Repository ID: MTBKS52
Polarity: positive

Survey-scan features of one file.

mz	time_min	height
586.462	12.08	7.1e0
102.137	12.08	4.9e0
371.288	12.08	2.3e1
455.286	12.08	1.1e1
156.992	12.08	9.1e0
115.969	12.09	2.4e1
241.895	12.09	1.7e1
102.097	12.09	1.6e1
101.014	12.10	9.7e0
117.962	12.10	7.2e0
109.021	12.10	5.1e0
113.970	12.11	3.9e1
101.511	12.11	8.1e0
149.958	12.11	6.2e0
161.972	12.11	5.1e0
111.524	12.12	3.7e1
424.363	12.12	2.6e1
143.967	12.13	3.6e1
484.395	12.13	3.3e1
313.246	12.13	2.0e1
130.972	12.13	1.6e1
512.434	12.13	1.1e1
153.970	12.13	6.6e0
114.016	12.13	5.1e0
445.317	12.13	2.6e1
137.970	12.13	1.5e1
380.339	12.14	3.5e1
396.342	12.14	2.6e1
489.355	12.14	1.4e1
184.992	12.15	3.9e1
223.998	12.15	1.6e1
394.358	12.15	9.1e0
433.250	12.16	9.1e0
144.979	12.16	5.1e0
423.338	12.18	1.7e1
201.016	12.18	1.4e1
313.912	12.18	7.1e0
556.454	12.18	6.1e0
195.993	12.18	5.1e0
445.326	12.19	3.4e1
128.959	12.19	2.5e1
158.965	12.19	3.0e1
110.523	12.19	7.1e0
297.152	12.19	5.1e0
113.019	12.20	2.2e1
138.983	12.20	1.2e1
125.978	12.20	8.9e0
270.888	12.20	5.1e0
100.018	12.21	1.3e1
101.074	12.21	1.2e1
124.965	12.21	7.1e0
113.967	12.22	3.7e1
444.333	12.22	7.1e0
153.962	12.23	1.2e1
154.969	12.23	1.1e1
223.992	12.24	1.4e1
277.197	12.24	1.2e1
158.969	12.24	3.3e1
141.000	12.24	2.6e1
201.012	12.24	1.5e1
102.511	12.24	7.1e0
110.020	12.25	3.5e1
165.994	12.25	1.3e1
101.513	12.25	1.0e1
102.090	12.25	7.1e0
579.296	12.26	1.1e1
114.976	12.26	4.6e0
115.971	12.27	2.9e1
128.955	12.27	2.0e1
415.316	12.27	1.9e1
282.917	12.27	5.1e0
291.892	12.28	5.1e0
350.330	12.29	7.1e0
327.264	12.30	1.0e1
113.973	12.30	3.5e1
113.019	12.30	2.3e1
117.964	12.30	1.0e1
522.369	12.31	4.1e1
155.001	12.31	2.3e1
243.892	12.31	1.1e1
140.954	12.31	9.1e0
153.962	12.32	1.0e1
182.195	12.32	5.1e0
158.967	12.34	2.5e1
159.975	12.34	1.0e1
101.509	12.34	1.0e1
114.022	12.35	6.1e0
410.366	12.35	6.1e0
165.992	12.35	1.7e1
163.992	12.35	5.1e0
186.974	12.36	2.6e1
102.130	12.36	5.7e0
113.967	12.37	3.6e1
145.963	12.39	1.5e1
185.996	12.39	9.1e0
245.889	12.41	1.1e1
117.968	12.41	9.2e0
102.094	12.41	1.3e1
371.299	12.41	1.0e1
156.998	12.41	9.1e0
184.991	12.42	4.5e1
128.957	12.42	1.7e1
101.512	12.42	9.1e0
161.976	12.42	5.1e0
158.972	12.43	2.1e1
140.957	12.43	1.3e1
101.014	12.43	8.2e0
112.968	12.43	6.6e0
556.469	12.44	9.1e0
715.205	12.44	6.1e0
561.415	12.44	5.1e0
112.961	12.45	9.1e0
159.971	12.46	6.1e0
124.959	12.46	5.1e0
340.369	12.46	9.9e0
517.386	12.47	1.0e1
282.921	12.47	6.5e0
113.968	12.48	3.4e1
154.999	12.48	1.9e1
242.894	12.48	6.1e0
243.891	12.49	1.6e1
125.971	12.49	1.2e1
137.975	12.50	1.2e1
126.975	12.50	7.1e0
110.529	12.50	6.1e0
116.971	12.51	5.1e0
112.087	12.51	5.1e0
182.199	12.51	5.0e0
182.980	12.52	3.5e1
165.992	12.52	2.0e1
523.355	12.52	1.3e1
102.510	12.52	7.1e0
143.964	12.52	4.6e1
113.970	12.52	3.8e1
115.973	12.52	2.4e1
243.895	12.52	1.8e1
526.435	12.52	5.1e0
512.421	12.53	1.5e1
113.020	12.54	2.5e1
279.171	12.54	1.4e1
101.075	12.54	1.3e1
274.876	12.54	6.1e0
114.018	12.56	7.1e0
143.967	12.57	4.1e1
111.526	12.57	3.1e1
100.015	12.57	1.7e1
201.017	12.57	1.1e1
171.147	12.57	5.1e0
184.992	12.57	4.2e1
140.999	12.58	3.4e1
137.969	12.58	1.4e1
102.094	12.58	1.1e1
130.971	12.58	1.0e1
115.970	12.59	2.5e1
100.019	12.59	1.7e1
124.970	12.59	8.1e0
245.889	12.60	1.4e1
561.389	12.61	7.1e0
142.995	12.62	1.3e1
101.014	12.62	9.1e0
102.131	12.63	9.3e0
110.526	12.63	6.5e0
158.967	12.63	2.9e1
195.998	12.63	6.1e0
182.973	12.64	3.5e1
254.926	12.64	6.1e0
141.003	12.65	2.7e1
149.029	12.65	2.2e1
108.022	12.65	5.1e0
158.973	12.66	2.3e1
144.992	12.66	8.6e0
107.074	12.66	5.1e0
137.972	12.67	1.2e1
130.966	12.68	1.4e1
100.966	12.68	6.0e0
111.524	12.69	4.6e1
108.964	12.69	5.1e0
115.970	12.71	2.5e1
158.969	12.71	2.3e1
338.293	12.71	1.3e1
517.378	12.71	1.0e1
272.892	12.71	5.1e0
223.996	12.72	2.7e1
509.301	12.72	1.8e1
363.312	12.73	1.0e1
101.968	12.73	8.1e0
101.018	12.73	5.4e0
100.960	12.73	5.1e0
145.960	12.73	1.7e1
101.512	12.73	9.1e0
473.361	12.74	1.9e1
117.962	12.75	1.6e1
101.509	12.75	7.1e0
301.155	12.75	6.0e0
182.994	12.76	1.9e1
144.990	12.76	1.1e1
153.962	12.76	9.6e0
138.983	12.76	7.3e0
429.330	12.77	3.3e1
101.074	12.78	1.5e1
159.969	12.78	7.5e0
113.019	12.79	2.5e1
243.889	12.79	2.0e1
340.373	12.79	1.0e1
424.383	12.79	1.0e1
184.990	12.80	4.5e1
115.967	12.80	2.4e1
509.307	12.80	1.8e1
137.966	12.81	1.2e1
125.967	12.83	9.1e0
146.990	12.83	6.8e0
565.219	12.83	6.1e0
100.968	12.84	5.1e0
385.302	12.84	2.5e1
140.959	12.85	1.2e1
124.963	12.85	9.1e0
113.521	12.85	6.1e0
102.505	12.85	6.1e0
112.522	12.86	2.6e1
149.029	12.86	8.1e0
165.993	12.88	1.6e1
340.359	12.88	1.1e1
167.992	12.88	6.1e0
187.991	12.89	7.1e0
101.971	12.89	6.1e0
244.891	12.90	6.1e0
138.982	12.91	1.1e1
101.512	12.91	1.1e1
468.399	12.91	9.1e0
149.954	12.91	5.1e0
337.283	12.93	3.5e1
158.965	12.93	2.8e1
113.967	12.94	3.0e1
101.965	12.94	9.1e0
140.951	12.94	9.1e0
100.016	12.95	1.7e1
128.954	12.95	1.3e1
195.996	12.95	8.0e0
100.961	12.95	5.0e0
512.435	12.95	7.1e0
114.982	12.95	6.1e0
147.965	12.95	5.1e0
115.971	12.96	2.5e1
224.000	12.96	2.3e1
151.995	12.97	6.3e0
114.021	12.97	6.1e0
288.913	12.97	5.1e0
101.011	12.99	7.1e0
111.521	13.00	3.5e1
241.890	13.00	3.0e1
102.130	13.00	7.4e0
286.934	13.00	6.1e0
114.975	13.00	5.5e0
110.521	13.00	5.1e0
182.196	13.01	5.1e0
183.965	13.02	6.1e0
385.311	13.03	1.5e1
614.505	13.04	1.0e1
265.196	13.04	7.5e0
350.334	13.04	7.1e0
155.969	13.04	5.1e0
284.916	13.05	1.5e1
256.926	13.05	9.1e0
363.325	13.05	8.1e0
115.971	13.06	2.9e1
223.997	13.06	3.3e1
115.968	13.06	2.7e1
101.077	13.07	1.6e1
110.975	13.07	5.2e0
435.247	13.07	5.1e0
243.895	13.08	3.0e1
137.970	13.08	1.2e1
100.964	13.08	9.1e0
178.994	13.08	8.1e0
128.951	13.09	1.3e1
178.997	13.09	1.0e1
167.992	13.09	5.1e0
165.996	13.11	1.9e1
140.952	13.11	7.5e0
145.964	13.12	2.4e1
531.426	13.12	7.1e0
241.890	13.12	2.3e1
245.888	13.13	1.4e1
102.512	13.13	5.1e0
137.975	13.14	1.7e1
101.009	13.14	1.1e1
101.512	13.14	1.0e1
138.983	13.15	1.5e1
102.132	13.15	1.1e1
107.076	13.15	4.6e0
186.988	13.16	3.1e1
100.018	13.16	1.7e1
153.969	13.16	1.1e1
117.969	13.17	1.5e1
145.960	13.17	1.9e1
185.995	13.17	9.5e0
178.998	13.17	7.1e0
112.520	13.18	3.2e1
101.073	13.18	1.7e1
102.101	13.18	1.0e1
124.969	13.18	5.1e0
110.525	13.18	5.1e0
101.013	13.19	1.0e1
141.002	13.20	3.3e1
113.969	13.20	2.5e1
491.192	13.20	8.1e0
100.014	13.22	2.0e1
256.916	13.23	9.1e0
108.965	13.23	6.1e0
165.994	13.23	1.6e1
201.014	13.23	1.1e1
245.897	13.23	9.1e0
124.961	13.24	7.4e0
137.970	13.25	1.5e1
102.094	13.25	1.5e1
241.892	13.27	2.1e1
140.999	13.28	3.6e1
337.280	13.28	2.7e1
270.103	13.28	2.5e1
145.963	13.28	1.8e1
541.202	13.28	1.3e1
526.448	13.28	8.1e0
102.128	13.28	6.6e0
466.276	13.29	2.3e1
130.973	13.29	6.1e0
223.995	13.30	2.4e1
537.203	13.30	2.2e1
578.203	13.30	1.8e1
483.283	13.31	4.4e1
154.969	13.31	1.7e1
113.519	13.31	7.1e0
541.195	13.32	2.0e1
138.989	13.32	1.1e1
114.019	13.33	1.1e1
156.996	13.33	9.1e0
186.986	13.34	2.9e1
506.266	13.34	1.5e1
291.617	13.34	1.3e1
159.971	13.34	5.6e0
115.972	13.34	2.1e1
154.974	13.35	2.0e1
304.979	13.35	1.5e1
965.535	13.35	1.1e1
543.195	13.35	7.1e0
145.958	13.36	2.0e1
178.995	13.36	9.1e0
128.956	13.36	9.1e0
182.975	13.37	4.6e1
337.286	13.38	2.8e1
115.968	13.38	2.7e1
101.512	13.38	1.1e1
482.415	13.39	1.7e1
101.015	13.39	7.1e0
505.257	13.39	3.4e1
466.275	13.39	3.0e1
113.020	13.39	2.9e1
113.969	13.39	2.2e1
142.993	13.39	1.4e1
484.297	13.39	8.7e0
149.029	13.39	8.1e0
141.003	13.41	3.3e1
126.964	13.41	5.1e0
270.107	13.42	3.4e1
271.106	13.42	1.3e1
526.452	13.44	1.1e1
201.011	13.44	1.0e1
100.967	13.44	6.1e0
114.021	13.45	1.0e1
685.106	13.45	5.1e0
112.521	13.45	3.6e1
102.509	13.46	6.1e0
243.891	13.47	4.3e1
102.128	13.47	1.3e1
313.921	13.47	9.1e0
312.276	13.48	4.4e1
100.014	13.48	1.9e1
100.019	13.49	2.2e1
154.979	13.49	2.0e1
112.523	13.50	2.7e1
117.964	13.50	1.4e1
271.099	13.50	1.3e1
313.268	13.50	9.1e0
128.958	13.50	6.1e0
142.995	13.50	1.4e1
200.999	13.50	7.1e0
138.982	13.51	1.2e1
422.401	13.51	6.1e0
245.879	13.52	1.4e1
244.893	13.56	1.0e1
466.281	13.57	2.0e1
302.997	13.57	1.9e1
224.989	13.57	6.1e0
113.016	13.58	3.3e1
142.992	13.58	2.0e1
537.209	13.58	1.2e1
282.921	13.58	5.1e0
256.916	13.59	1.0e1
702.532	13.60	5.1e0
182.969	13.61	3.9e1
337.290	13.61	2.1e1
